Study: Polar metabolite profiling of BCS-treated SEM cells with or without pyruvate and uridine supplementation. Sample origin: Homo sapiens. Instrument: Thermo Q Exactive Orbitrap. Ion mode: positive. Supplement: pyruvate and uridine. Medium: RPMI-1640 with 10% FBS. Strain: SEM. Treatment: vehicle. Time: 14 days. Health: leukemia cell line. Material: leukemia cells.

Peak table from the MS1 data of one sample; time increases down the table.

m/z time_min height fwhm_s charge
194.112 7.56 2.1e5 12 -
129.064 7.56 1.2e5 12 -
382.132 7.56 1.1e5 24 -
91.054 7.56 8.7e4 14 -
132.065 7.56 8.6e4 21 -
319.062 7.56 6.9e4 32 -
150.076 7.56 6.9e4 18 -
121.064 7.56 5.9e4 8 -
261.060 7.56 5.5e4 36 -
107.049 7.56 5.2e4 6 -
399.143 7.59 5.9e5 14 -
144.096 7.59 3.9e5 12 -
189.123 7.59 3.3e5 12 1
389.117 7.59 2.9e5 14 1
129.091 7.59 1.6e5 12 -
440.102 7.59 1.6e5 20 -
98.077 7.59 1.1e5 9 -
118.065 7.59 1.0e5 15 -
155.070 7.59 9.9e4 15 -
198.076 7.59 8.5e4 17 -
222.112 7.59 8.1e4 66 -
453.171 7.59 7.8e4 8 -
430.237 7.59 7.7e4 12 -
190.101 7.59 7.2e4 9 -
236.997 7.59 7.0e4 47 -
233.134 7.59 6.9e4 9 -
126.072 7.59 5.5e4 14 -
95.049 7.59 4.7e4 6 -
122.081 7.61 3.7e5 12 -
383.149 7.61 1.5e5 12 -
208.103 7.61 1.3e5 15 -
212.103 7.61 9.8e4 11 -
114.072 7.61 7.6e4 12 -
373.122 7.61 7.6e4 11 -
137.059 7.61 7.4e4 18 -
401.159 7.61 7.0e4 11 -
182.092 7.61 6.1e4 6 -
366.137 7.61 5.0e4 18 -
201.050 7.64 5.0e5 14 1
249.107 7.64 4.6e5 8 -
